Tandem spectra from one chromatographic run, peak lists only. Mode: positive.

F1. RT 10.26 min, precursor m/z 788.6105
MZ: 122.0709; 124.0611; 187.0162; 190.8834; 219.0432; 253.0985; 266.9272; 300.7790; 344.2456; 345.2314; 347.2473; 371.2336; 376.1658; 389.2534; 450.0538; 468.3495; 510.2543; 623.5450; 633.5005; 662.4543; 663.4464; 718.6469; 721.6505; 753.9941; 765.2924; 772.1069; 775.7719; 785.3973; 785.6730; 785.7272; 786.5482; 786.6070; 786.6854; 786.7835; 788.6065
Height: 10; 17; 100; 16; 8; 7; 7; 7; 7; 16; 13; 8; 8; 11; 7; 12; 8; 29; 9; 9; 8; 14; 9; 7; 8; 8; 8; 11; 12; 10; 20; 10; 8; 20; 72

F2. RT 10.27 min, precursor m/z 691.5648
MZ: 90.9445; 95.0564; 108.9990; 135.0171; 150.1103; 161.1091; 166.0348; 180.1198; 196.0503; 202.0699; 209.0587; 213.8826; 223.1048; 240.0714; 255.1941; 281.1187; 309.1174; 357.2229; 365.1848; 385.1960; 420.8718; 440.2295; 463.3483; 464.3546; 465.3635; 466.3718; 496.8281; 555.2746; 674.5538; 687.5681; 688.4846; 688.6287; 689.2975; 689.5530; 689.5964; 691.5657
Height: 7; 4; 5; 4; 4; 6; 3; 4; 4; 3; 5; 3; 5; 4; 6; 5; 4; 3; 4; 4; 4; 3; 25; 9; 6; 4; 4; 4; 4; 6; 6; 8; 5; 4; 6; 100

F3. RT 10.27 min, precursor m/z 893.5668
MZ: 101.0634; 165.1397; 185.0529; 197.0583; 226.9327; 267.1079; 283.1031; 303.1013; 383.2510; 491.0576; 498.3453; 511.1957; 538.2505; 539.2413; 540.2465; 542.2685; 615.2565; 616.2477; 691.0013; 732.4965; 742.9625; 768.0754; 804.7988; 835.0627; 841.5916; 845.7303; 890.2775; 890.6077; 890.7282; 890.9475; 891.2879; 891.5952; 891.6356; 891.7485; 891.9635; 893.5677
Height: 4; 5; 4; 4; 4; 5; 8; 4; 5; 4; 4; 5; 4; 100; 35; 6; 11; 5; 4; 5; 5; 4; 4; 5; 4; 5; 8; 15; 5; 10; 11; 4; 5; 7; 4; 65

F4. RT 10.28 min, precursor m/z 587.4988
MZ: 139.0424; 178.1081; 188.1347; 190.9023; 194.0708; 221.0908; 239.0789; 270.2980; 280.1353; 283.2497; 302.2753; 303.2736; 305.2333; 311.1334; 312.2418; 320.2874; 332.1747; 341.0427; 341.2615; 363.2669; 385.1950; 403.1693; 415.1049; 439.2484; 451.1958; 483.2105; 517.3445; 522.9908; 528.1920; 530.4293; 544.9810; 584.5386; 584.5751; 585.2978; 585.5428; 587.4960
Height: 5; 5; 5; 5; 6; 5; 6; 5; 7; 8; 14; 11; 11; 9; 5; 6; 7; 5; 5; 7; 6; 5; 5; 7; 5; 5; 6; 6; 7; 6; 8; 26; 27; 15; 24; 100

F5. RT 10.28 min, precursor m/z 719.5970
MZ: 118.0550; 122.0045; 191.1060; 205.0194; 209.0360; 221.1047; 254.1279; 255.1909; 269.1187; 293.1709; 329.1574; 335.1327; 336.2222; 353.2147; 370.1852; 451.3565; 463.3493; 465.3637; 468.2826; 486.9673; 653.5511; 663.4602; 685.4385; 715.3542; 715.6384; 716.2685; 716.3944; 716.5935; 716.6585; 717.2377; 717.3187; 717.4988; 717.5591; 717.9977; 719.5986
Height: 7; 7; 7; 7; 7; 8; 7; 8; 7; 9; 7; 8; 10; 7; 7; 7; 21; 14; 7; 9; 8; 7; 6; 8; 8; 22; 7; 7; 10; 21; 9; 7; 29; 11; 100

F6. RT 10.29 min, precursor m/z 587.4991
MZ: 109.0731; 123.0156; 167.0847; 195.0800; 206.1149; 215.0121; 221.1013; 235.1269; 237.0576; 253.1265; 268.2816; 273.8828; 276.2471; 302.2726; 304.1179; 310.2986; 330.1998; 335.1493; 345.1365; 355.1646; 369.2000; 391.3191; 421.1466; 423.1247; 463.1904; 479.1768; 543.0422; 584.3152; 584.5559; 584.6616; 585.2479; 585.3394; 585.4034; 585.5446; 585.8767; 587.4998
Height: 5; 12; 4; 6; 5; 4; 4; 5; 5; 6; 6; 4; 5; 7; 5; 5; 4; 5; 4; 4; 5; 4; 4; 5; 5; 5; 4; 5; 22; 5; 4; 9; 4; 20; 4; 100

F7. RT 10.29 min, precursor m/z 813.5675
MZ: 187.1035; 208.0957; 210.9706; 303.1852; 363.1809; 375.2457; 405.2209; 432.9961; 435.2431; 436.0555; 447.2096; 448.2199; 449.2893; 460.0654; 461.2184; 500.2820; 506.2314; 508.2773; 521.2861; 529.3350; 534.2538; 535.2727; 535.6762; 536.2687; 537.2736; 609.3578; 743.7783; 744.5542; 745.5970; 769.0273; 801.7625; 810.2334; 810.7644; 811.6356; 812.0336; 813.5725
Height: 5; 5; 7; 6; 5; 7; 5; 5; 5; 5; 18; 8; 5; 5; 6; 6; 5; 7; 5; 5; 19; 57; 6; 35; 9; 5; 8; 5; 8; 7; 6; 5; 5; 8; 6; 100

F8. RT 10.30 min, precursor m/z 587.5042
MZ: 123.0166; 123.0584; 177.1084; 193.0641; 197.0645; 205.0358; 233.1300; 235.1100; 251.1073; 253.0849; 254.2641; 267.2718; 283.2480; 284.2787; 292.1481; 302.2683; 309.2740; 319.2147; 320.2803; 324.2584; 325.1931; 457.1499; 475.4977; 485.1169; 523.2405; 524.2876; 566.5310; 584.5501; 584.6050; 585.2967; 585.3383; 585.3749; 585.4911; 585.5394; 585.5793; 587.4968
Height: 5; 7; 7; 6; 9; 8; 6; 8; 6; 6; 6; 7; 6; 5; 6; 20; 7; 6; 8; 6; 8; 5; 5; 7; 5; 6; 7; 29; 5; 7; 6; 6; 6; 49; 21; 100

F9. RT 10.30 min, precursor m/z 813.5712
MZ: 178.9842; 224.1202; 407.2150; 433.1889; 447.2154; 461.2306; 463.2316; 463.3631; 471.2191; 534.2578; 535.2666; 536.2664; 537.2791; 614.3514; 685.2681; 745.6163; 748.6231; 760.5255; 762.8821; 778.1229; 796.6958; 809.6234; 810.5289; 811.3875; 811.5973; 811.6805; 811.7261; 811.9813; 813.5741
Height: 8; 7; 6; 6; 6; 13; 7; 6; 7; 46; 78; 47; 9; 6; 7; 10; 10; 9; 6; 7; 6; 6; 8; 10; 15; 8; 8; 8; 100

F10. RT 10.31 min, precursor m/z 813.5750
MZ: 160.9985; 196.9921; 213.9828; 226.9316; 261.8961; 337.1647; 419.2112; 433.2037; 434.2306; 435.2435; 447.2101; 448.2155; 463.2809; 467.2983; 506.2247; 508.2761; 534.2551; 535.2672; 536.2759; 554.3512; 649.5479; 745.5990; 765.2764; 776.7791; 793.0461; 796.7858; 798.7888; 800.8375; 809.3931; 810.5035; 811.3116; 811.5713; 811.6373; 811.7104; 811.8160; 813.5670
Height: 5; 11; 7; 6; 5; 5; 6; 9; 5; 8; 21; 9; 6; 5; 8; 5; 15; 81; 27; 5; 8; 5; 5; 5; 5; 5; 5; 5; 5; 5; 6; 11; 6; 5; 5; 100

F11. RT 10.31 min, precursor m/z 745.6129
MZ: 193.0618; 209.0959; 236.0897; 255.1962; 276.1472; 299.0798; 330.1508; 361.9749; 403.2505; 439.2278; 448.2134; 463.3484; 465.3671; 501.2287; 505.2966; 575.5280; 619.3986; 642.4556; 674.5889; 690.9610; 710.8815; 728.2932; 741.5914; 742.0814; 742.3278; 742.5178; 742.5880; 743.0038; 743.2620; 743.4145; 743.4948; 743.6082; 744.0048; 745.6140
Height: 10; 12; 9; 12; 9; 7; 7; 7; 15; 9; 8; 53; 10; 9; 9; 9; 7; 9; 10; 7; 9; 7; 7; 8; 13; 8; 8; 21; 23; 9; 28; 20; 26; 100

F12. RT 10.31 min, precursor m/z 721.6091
MZ: 80.9172; 135.0923; 140.0588; 165.0680; 166.1108; 197.0584; 240.1245; 241.1140; 265.0919; 311.2789; 353.1162; 429.1517; 438.2997; 463.3492; 464.3530; 465.3629; 476.1575; 503.3346; 507.2411; 557.2251; 606.4327; 607.3915; 652.9739; 685.4349; 686.4493; 709.9806; 718.3665; 718.5474; 718.5905; 718.6418; 718.7505; 719.4143; 719.4620; 719.5941; 721.6019
Height: 7; 6; 6; 6; 6; 13; 7; 6; 7; 6; 6; 6; 6; 19; 23; 15; 8; 9; 6; 7; 6; 7; 6; 28; 7; 6; 6; 8; 8; 8; 6; 8; 9; 100; 43

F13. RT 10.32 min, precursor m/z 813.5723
MZ: 123.0149; 164.0519; 174.9221; 179.0477; 194.9787; 257.0632; 329.2302; 337.1509; 405.1945; 415.1786; 420.2267; 433.1970; 433.2350; 434.2303; 435.2479; 447.2112; 454.9608; 461.2332; 507.2713; 508.2794; 529.2748; 534.2597; 535.2067; 535.2697; 536.2695; 537.2784; 689.6106; 732.4950; 776.0287; 798.9087; 802.9692; 810.6720; 811.5616; 811.7015; 811.8052; 813.5701
Height: 6; 4; 5; 5; 5; 5; 6; 7; 9; 7; 5; 5; 9; 14; 10; 18; 5; 11; 11; 5; 5; 26; 4; 98; 27; 5; 5; 5; 5; 7; 6; 9; 5; 7; 6; 100

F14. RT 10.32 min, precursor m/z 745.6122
MZ: 123.0128; 124.9944; 179.0532; 197.0586; 283.9684; 303.2542; 309.1209; 337.1508; 339.1338; 403.2453; 442.2023; 463.3474; 464.3537; 465.3813; 569.6251; 674.5944; 676.6125; 682.5924; 722.4931; 732.2236; 733.0083; 737.7424; 742.1716; 742.5034; 742.6196; 742.6835; 743.0056; 743.2449; 743.3862; 743.5781; 743.6226; 743.6545; 743.7527; 744.0261; 744.1106; 745.6205
Height: 18; 8; 8; 10; 9; 9; 17; 8; 10; 11; 9; 34; 15; 13; 11; 10; 8; 9; 10; 10; 12; 8; 8; 19; 11; 10; 28; 34; 12; 10; 12; 9; 28; 14; 9; 100

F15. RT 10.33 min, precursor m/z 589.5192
MZ: 90.9437; 159.0938; 182.0651; 190.8888; 195.0884; 209.0624; 254.2774; 263.1562; 266.2690; 268.1220; 269.2840; 280.9412; 281.9772; 291.1116; 293.2815; 306.1510; 319.1028; 329.1470; 341.1487; 348.3214; 352.3141; 407.1995; 407.2586; 419.1678; 445.3724; 547.3580; 586.4966; 586.5518; 587.1019; 587.2721; 587.3013; 587.3544; 587.4976; 587.5469; 587.5851; 589.5159
Height: 8; 7; 7; 10; 9; 15; 8; 10; 8; 8; 7; 7; 8; 8; 8; 7; 10; 8; 10; 8; 9; 11; 7; 8; 8; 10; 11; 43; 8; 19; 19; 17; 72; 32; 24; 100

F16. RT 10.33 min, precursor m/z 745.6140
MZ: 99.0500; 123.0204; 140.0586; 223.0924; 253.1263; 313.1516; 321.1764; 323.1911; 343.7787; 351.2049; 361.2250; 393.2614; 397.0807; 403.2471; 413.6995; 419.2064; 463.3529; 464.3430; 528.6794; 547.3368; 549.0042; 644.4983; 674.6022; 682.0093; 682.5861; 706.4818; 742.5117; 742.6231; 742.6922; 742.7455; 742.8823; 743.2451; 743.5103; 743.5934; 744.0529; 745.6122
Height: 10; 10; 11; 12; 12; 10; 11; 12; 10; 11; 10; 10; 10; 13; 11; 10; 27; 20; 15; 10; 12; 14; 11; 10; 10; 11; 17; 23; 12; 19; 14; 46; 43; 49; 13; 100

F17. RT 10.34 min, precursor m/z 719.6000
MZ: 90.9466; 196.1522; 197.0588; 201.1510; 210.0588; 251.1189; 269.1345; 283.1030; 317.1008; 367.1487; 436.1603; 463.3471; 464.3576; 465.3598; 466.3773; 568.5030; 661.5452; 683.0062; 687.6548; 689.6581; 699.2285; 699.5950; 706.2689; 716.5710; 716.9547; 717.2276; 717.3398; 717.4182; 717.4883; 717.6176; 717.7487; 719.5945
Height: 7; 3; 4; 4; 3; 4; 3; 4; 4; 4; 4; 10; 4; 9; 4; 3; 3; 3; 4; 3; 3; 4; 4; 10; 4; 8; 4; 4; 3; 13; 6; 100

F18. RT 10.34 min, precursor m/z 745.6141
MZ: 123.0161; 138.0414; 165.0330; 174.0105; 191.0027; 204.8978; 227.0726; 332.1528; 367.1753; 367.2281; 369.1836; 377.2021; 403.2565; 433.1912; 440.2328; 463.3502; 464.3429; 465.3928; 520.4639; 543.3914; 674.5994; 685.4387; 727.4850; 732.2384; 733.0272; 742.5197; 742.5884; 742.7093; 742.8948; 742.9822; 743.2418; 743.5006; 743.6008; 743.7324; 744.0156; 745.6108
Height: 6; 6; 5; 7; 5; 6; 6; 6; 7; 9; 9; 6; 9; 6; 6; 32; 12; 6; 7; 6; 6; 8; 6; 9; 6; 6; 13; 6; 12; 5; 18; 17; 17; 7; 15; 100

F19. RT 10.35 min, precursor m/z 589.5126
MZ: 116.0564; 122.0684; 123.0206; 137.0730; 177.0637; 197.0546; 219.0784; 266.2716; 275.1229; 289.0700; 295.1434; 305.1565; 308.1503; 329.1465; 333.2733; 345.1318; 353.1543; 359.1977; 374.1929; 377.1794; 377.3399; 379.2710; 389.1432; 403.2053; 417.2058; 431.2272; 437.0822; 569.5179; 570.4067; 574.4666; 586.5635; 587.2337; 587.2988; 587.4997; 587.5684; 589.5190
Height: 13; 8; 12; 8; 7; 8; 16; 10; 10; 9; 7; 7; 10; 18; 9; 8; 7; 8; 8; 10; 7; 8; 9; 10; 9; 7; 7; 8; 12; 7; 43; 8; 9; 81; 25; 100

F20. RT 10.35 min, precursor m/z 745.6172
MZ: 80.9286; 159.0583; 301.3099; 333.1532; 337.2440; 369.2217; 384.2677; 385.1728; 388.9714; 403.2484; 437.2876; 438.1967; 463.3506; 464.3508; 465.3501; 466.3739; 669.5688; 688.3193; 705.9875; 728.5797; 728.7285; 742.3735; 742.4467; 742.6016; 742.6923; 743.0138; 743.2505; 743.3633; 743.4995; 743.6169; 743.7612; 744.0029; 744.0544; 745.6213
Height: 5; 4; 5; 4; 6; 4; 4; 9; 4; 6; 9; 4; 20; 8; 4; 5; 4; 4; 4; 4; 4; 6; 5; 4; 5; 22; 17; 5; 24; 14; 12; 10; 5; 100

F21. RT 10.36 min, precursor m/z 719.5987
MZ: 137.0373; 162.0691; 169.0623; 175.0133; 253.1218; 277.1599; 279.1419; 313.1461; 349.1855; 377.2099; 416.2937; 417.2354; 425.3882; 433.3000; 453.2175; 463.3519; 464.3468; 465.3611; 467.3733; 523.6596; 587.4532; 641.9257; 715.6801; 715.8809; 716.2393; 716.2759; 716.5581; 716.5948; 717.2443; 717.3389; 717.4028; 717.4961; 717.5850; 717.6358; 717.7429; 719.5947
Height: 5; 4; 6; 5; 6; 4; 6; 5; 5; 5; 4; 4; 4; 5; 4; 41; 15; 20; 4; 5; 5; 5; 4; 5; 5; 5; 5; 6; 6; 11; 5; 9; 8; 5; 9; 100

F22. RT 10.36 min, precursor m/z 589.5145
MZ: 123.0132; 133.0793; 137.0347; 139.0440; 141.0663; 159.0931; 227.0794; 240.2533; 247.1493; 259.0776; 267.2704; 276.2331; 293.1275; 294.1613; 299.1497; 307.0072; 319.1009; 321.1595; 323.1396; 329.1431; 351.1985; 359.1497; 362.3199; 378.2517; 416.1757; 474.3147; 475.2074; 484.8428; 505.0011; 546.2693; 571.5490; 586.5501; 586.9185; 587.3005; 587.5022; 587.5596
Height: 31; 17; 18; 17; 17; 17; 18; 18; 23; 29; 21; 21; 17; 18; 18; 18; 20; 28; 16; 25; 20; 17; 21; 18; 17; 17; 17; 21; 22; 17; 21; 100; 18; 29; 52; 66

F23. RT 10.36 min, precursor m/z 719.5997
MZ: 80.9157; 203.0803; 267.1592; 329.1452; 357.2401; 378.2251; 441.2259; 451.2321; 453.3132; 463.3521; 464.3507; 465.3591; 487.8408; 716.1979; 716.3901; 716.5656; 716.6374; 716.9459; 717.0106; 717.2355; 717.3704; 717.4440; 717.4896; 717.5598; 717.6090; 717.7403; 717.9836; 719.5970
Height: 7; 2; 3; 3; 3; 3; 3; 3; 3; 16; 6; 5; 3; 2; 3; 9; 4; 3; 3; 4; 4; 3; 4; 5; 6; 3; 3; 100

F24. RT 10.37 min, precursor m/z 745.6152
MZ: 83.0262; 161.1120; 218.0386; 239.0766; 329.2369; 337.2207; 381.1771; 403.2565; 421.1967; 463.3552; 464.3543; 481.2832; 603.2573; 615.2884; 637.7984; 651.6051; 687.5016; 704.5192; 728.4931; 728.7051; 732.2565; 732.7575; 733.6859; 742.1046; 742.6027; 742.7654; 742.9066; 743.0009; 743.1355; 743.2470; 743.3619; 743.4922; 743.6044; 743.7498; 744.0013; 745.6169
Height: 5; 4; 5; 4; 4; 7; 9; 6; 4; 31; 10; 4; 4; 5; 4; 4; 4; 4; 5; 6; 4; 7; 4; 7; 8; 9; 5; 24; 4; 28; 6; 9; 13; 16; 7; 100

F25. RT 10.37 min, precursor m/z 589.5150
MZ: 114.0348; 165.1030; 180.1584; 183.0408; 210.0757; 221.0654; 250.1422; 253.1302; 267.1116; 270.1259; 292.1210; 293.1282; 293.1602; 296.1442; 311.1397; 326.1569; 327.1631; 344.1788; 344.2813; 359.1958; 369.1880; 381.1796; 391.1585; 391.2258; 433.3164; 451.2350; 487.9283; 546.4333; 546.5426; 572.4847; 586.3041; 586.5505; 587.2760; 587.5061; 587.5542; 589.5164
Height: 13; 8; 10; 9; 8; 9; 8; 8; 10; 11; 18; 9; 8; 10; 8; 8; 9; 8; 9; 11; 12; 9; 9; 10; 9; 8; 8; 14; 11; 9; 16; 41; 8; 45; 60; 100

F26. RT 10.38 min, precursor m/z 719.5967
MZ: 80.9166; 90.9433; 189.0809; 209.0590; 210.0650; 217.1399; 233.1720; 235.1088; 321.2318; 337.1958; 366.2297; 463.3483; 464.3528; 465.3605; 465.4140; 490.4120; 525.1437; 599.4125; 649.4336; 695.7204; 715.8262; 716.3862; 716.5095; 716.5634; 716.9797; 717.2574; 717.3498; 717.3898; 717.4836; 717.5423; 717.6102; 717.7429; 717.9777; 719.5975
Height: 3; 4; 2; 2; 2; 3; 3; 3; 5; 2; 2; 19; 6; 6; 2; 2; 2; 3; 2; 2; 2; 2; 2; 7; 2; 2; 2; 2; 3; 2; 4; 2; 3; 100

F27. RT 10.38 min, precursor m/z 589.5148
MZ: 111.0860; 114.0347; 123.0164; 165.0411; 165.0688; 221.0637; 223.0757; 225.1235; 225.1650; 245.0989; 267.1441; 284.2901; 292.2937; 302.2711; 305.2625; 317.2359; 329.1464; 335.1468; 366.3355; 405.1851; 406.3771; 433.0849; 485.2437; 485.3552; 521.2300; 531.4207; 531.7935; 533.3933; 558.5409; 574.5256; 575.5869; 586.5637; 587.3121; 587.5026; 587.5666; 589.5134
Height: 9; 11; 24; 13; 13; 16; 19; 9; 14; 10; 9; 24; 9; 16; 9; 9; 13; 9; 9; 10; 10; 9; 9; 9; 9; 12; 14; 12; 9; 9; 13; 69; 25; 33; 52; 100

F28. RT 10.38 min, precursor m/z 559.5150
MZ: 95.0564; 97.0467; 99.0555; 111.0880; 123.0144; 181.0603; 198.0687; 200.1196; 203.0857; 237.1218; 251.1044; 255.1263; 270.2110; 280.1393; 291.2185; 295.2338; 302.2699; 309.2793; 325.1872; 337.1310; 345.1305; 349.1890; 350.1893; 351.1750; 373.2584; 483.2672; 518.4695; 541.5587; 556.5510; 557.2175; 557.2743; 557.3187; 557.3628; 557.5388; 557.5942; 559.5226
Height: 6; 5; 7; 5; 8; 9; 6; 7; 7; 5; 6; 5; 6; 6; 7; 5; 6; 6; 8; 7; 6; 5; 6; 5; 6; 6; 5; 5; 25; 9; 10; 8; 6; 11; 14; 100

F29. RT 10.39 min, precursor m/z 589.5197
MZ: 95.0563; 119.9296; 123.0714; 124.0683; 168.0426; 193.0662; 197.0607; 210.0604; 219.0840; 221.0949; 265.0917; 266.2711; 269.2308; 277.0977; 277.1367; 302.2644; 303.2677; 305.2738; 314.1610; 327.1200; 329.1534; 345.1539; 371.1609; 372.1556; 380.2860; 448.2025; 528.4380; 543.4191; 561.1747; 586.2878; 586.5562; 587.2831; 587.4339; 587.5067; 587.5861; 589.5188
Height: 7; 4; 4; 6; 5; 4; 4; 4; 5; 8; 6; 4; 4; 5; 11; 5; 4; 4; 4; 8; 6; 4; 4; 4; 6; 6; 5; 5; 4; 5; 41; 7; 17; 16; 20; 100

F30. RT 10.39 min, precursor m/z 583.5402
MZ: 90.9470; 91.0240; 107.0581; 122.0767; 123.0575; 135.0918; 137.0316; 149.1097; 163.1285; 177.1056; 184.9958; 190.1385; 197.0613; 206.1280; 207.0815; 209.0599; 251.1124; 280.1061; 281.0836; 293.0920; 302.2701; 311.1481; 323.2683; 341.2706; 342.2825; 359.2076; 359.2906; 389.1392; 399.1774; 487.4670; 562.5200; 568.3646; 580.5630; 581.2631; 581.3293; 581.5808
Height: 50; 32; 42; 42; 43; 37; 50; 44; 33; 76; 38; 33; 54; 33; 54; 37; 41; 33; 33; 36; 61; 53; 79; 33; 33; 39; 41; 33; 32; 54; 39; 33; 38; 98; 100; 33

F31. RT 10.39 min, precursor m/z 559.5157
MZ: 165.0275; 183.0406; 191.0477; 195.0733; 202.1394; 231.0482; 231.0836; 237.0968; 238.1409; 263.1491; 286.1203; 293.1266; 302.2752; 305.2885; 308.1593; 327.1806; 329.1489; 332.0631; 337.3454; 345.1684; 347.3174; 350.1878; 369.1466; 375.2189; 393.1814; 425.1615; 483.3272; 491.1771; 493.2049; 494.4503; 545.3745; 556.5458; 557.1301; 557.2971; 557.5439; 559.5204
Height: 4; 3; 4; 3; 4; 3; 3; 5; 3; 3; 3; 6; 4; 5; 3; 4; 4; 4; 4; 4; 4; 3; 3; 3; 4; 5; 4; 4; 5; 4; 4; 16; 4; 8; 20; 100

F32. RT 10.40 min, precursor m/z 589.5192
MZ: 90.9491; 123.0197; 199.0691; 235.1151; 236.1164; 239.1145; 259.1171; 277.0832; 294.2616; 295.2477; 303.2737; 324.9254; 327.1317; 329.1362; 335.0716; 335.1783; 353.1960; 361.2705; 374.3453; 397.1959; 422.9573; 483.2619; 493.2298; 530.3978; 547.5235; 552.4019; 571.4453; 586.5084; 586.5529; 587.2385; 587.2852; 587.3384; 587.3913; 587.4857; 587.5496; 589.5157
Height: 4; 4; 4; 4; 5; 4; 4; 4; 5; 4; 7; 4; 4; 4; 4; 5; 5; 4; 4; 4; 4; 4; 4; 4; 4; 4; 4; 5; 38; 7; 9; 5; 7; 15; 20; 100

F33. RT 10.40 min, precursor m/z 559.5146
MZ: 114.0375; 124.0622; 140.0197; 177.0679; 227.0421; 234.0352; 239.0672; 243.7300; 255.1105; 270.0597; 281.1584; 291.1120; 307.1351; 308.2276; 309.1577; 309.2710; 309.3254; 311.1187; 311.2833; 312.0931; 323.1269; 332.2579; 342.2628; 401.3335; 444.9748; 465.1937; 475.2878; 500.6810; 511.9625; 518.4789; 556.2702; 556.5340; 557.2388; 557.3126; 557.5442; 559.5157
Height: 5; 3; 4; 4; 3; 3; 4; 5; 3; 4; 4; 3; 4; 3; 3; 3; 8; 4; 6; 4; 3; 3; 3; 4; 3; 3; 5; 5; 4; 3; 5; 10; 5; 10; 16; 100

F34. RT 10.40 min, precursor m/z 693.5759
MZ: 85.0665; 90.9460; 133.0777; 151.1266; 164.0562; 247.2260; 268.1243; 271.1078; 295.1382; 327.2274; 329.1515; 341.2542; 344.2312; 353.1478; 353.1772; 363.1234; 369.3101; 382.3485; 459.1735; 463.3519; 464.3462; 465.3685; 466.3753; 535.4278; 629.3213; 675.5643; 677.4596; 678.5730; 680.5950; 690.4528; 690.5642; 690.6158; 690.8585; 691.5629; 692.0202; 693.5806
Height: 5; 17; 4; 5; 5; 5; 6; 5; 6; 6; 6; 5; 5; 5; 5; 6; 5; 5; 6; 18; 12; 33; 11; 5; 5; 5; 8; 9; 17; 6; 6; 7; 6; 60; 5; 100

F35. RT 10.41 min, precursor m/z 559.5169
MZ: 123.0164; 137.0364; 157.0613; 165.0658; 181.0628; 183.0661; 195.0832; 218.1837; 223.1160; 235.0792; 237.0954; 254.1385; 264.2014; 265.0963; 265.1264; 279.1432; 283.2432; 285.3038; 288.2206; 296.1213; 302.2709; 304.2740; 308.1350; 308.3212; 311.1351; 345.1121; 353.0913; 383.1958; 417.2085; 556.3002; 556.5462; 557.2898; 557.5216; 557.5607; 557.7715; 559.5172
Height: 3; 5; 3; 3; 4; 3; 4; 3; 3; 3; 7; 4; 3; 3; 4; 3; 3; 3; 3; 4; 6; 3; 3; 3; 4; 3; 3; 4; 3; 6; 20; 12; 5; 9; 3; 100

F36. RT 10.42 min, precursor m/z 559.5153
MZ: 101.0440; 123.0143; 124.0183; 137.0337; 195.0844; 203.0173; 216.1461; 220.0900; 223.0768; 236.0930; 249.0986; 257.1348; 269.1214; 271.1007; 274.1281; 287.0880; 291.1052; 295.1404; 313.1466; 317.0859; 339.1463; 353.2165; 379.1268; 395.1969; 445.3526; 461.2882; 502.3894; 504.4146; 513.6078; 556.5436; 557.2502; 557.3078; 557.4196; 557.4886; 557.6052; 559.5165
Height: 3; 4; 3; 3; 3; 4; 3; 3; 3; 3; 3; 3; 3; 3; 3; 3; 3; 6; 4; 3; 5; 3; 3; 3; 4; 3; 4; 4; 3; 19; 11; 6; 4; 7; 4; 100

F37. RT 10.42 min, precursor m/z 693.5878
MZ: 90.9453; 121.0708; 177.1052; 195.0877; 223.0747; 227.1283; 233.0717; 255.2043; 282.1218; 295.1464; 325.1563; 329.1472; 349.1930; 365.1558; 383.1561; 395.1977; 412.2598; 463.3511; 464.3585; 465.3640; 466.3705; 467.3597; 518.2547; 563.3778; 575.5420; 623.3619; 624.5478; 627.5550; 672.0142; 678.6002; 680.6087; 689.8528; 690.3412; 691.3679; 691.5610; 693.5811
Height: 16; 4; 3; 5; 3; 4; 3; 3; 4; 4; 3; 3; 3; 5; 4; 3; 5; 12; 5; 32; 9; 5; 3; 4; 4; 4; 3; 5; 4; 5; 8; 3; 5; 4; 44; 100

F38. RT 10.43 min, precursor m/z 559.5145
MZ: 123.0156; 133.0777; 167.0465; 175.0148; 183.0385; 196.0753; 197.0570; 205.1060; 239.0738; 277.1302; 283.2494; 294.1255; 302.2725; 319.9703; 367.1555; 391.2341; 413.1667; 423.0374; 483.2545; 489.2376; 493.2055; 498.3139; 513.3583; 522.3853; 540.5082; 541.8970; 556.3215; 556.4949; 556.5383; 557.2930; 557.3940; 557.5375; 559.5180
Height: 6; 4; 4; 5; 5; 4; 4; 4; 4; 4; 5; 4; 10; 4; 4; 4; 4; 4; 4; 4; 4; 4; 4; 5; 4; 5; 6; 4; 20; 25; 7; 10; 100

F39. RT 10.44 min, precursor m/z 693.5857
MZ: 90.9444; 109.0740; 125.0737; 163.0968; 177.0673; 197.0679; 199.9877; 221.0929; 243.1418; 249.0970; 253.0929; 255.1935; 267.1120; 282.2614; 321.2317; 339.0604; 364.3357; 409.2184; 423.3546; 425.1960; 437.1932; 463.3521; 464.3430; 465.3686; 466.3698; 517.3292; 583.5617; 594.5444; 670.4454; 673.7049; 678.5978; 690.6337; 691.3842; 691.4893; 691.5615; 693.5789
Height: 6; 4; 3; 3; 6; 4; 5; 3; 3; 3; 4; 4; 3; 3; 3; 3; 8; 3; 3; 3; 4; 17; 4; 20; 10; 3; 4; 3; 3; 3; 5; 8; 5; 6; 50; 100

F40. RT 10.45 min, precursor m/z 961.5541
MZ: 135.0984; 226.9353; 281.1117; 316.0081; 353.1835; 493.3549; 515.2825; 524.2150; 539.2387; 539.5579; 540.2427; 541.2416; 560.2061; 561.2181; 562.2204; 583.2603; 615.2618; 616.2105; 619.2261; 662.4600; 893.5604; 894.5640; 896.5526; 898.8115; 915.1211; 915.5459; 916.5604; 933.5507; 938.3356; 957.6693; 957.9938; 958.3693; 958.6537; 959.0090; 959.3942; 959.9796
Height: 3; 4; 4; 4; 3; 4; 3; 4; 100; 3; 27; 12; 4; 7; 9; 3; 9; 4; 11; 3; 28; 10; 3; 3; 3; 26; 13; 6; 4; 7; 9; 6; 5; 5; 3; 3

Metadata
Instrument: maXis
Sample: run type: blank
Study: 20200205 FecalKit LCMS Evaluation
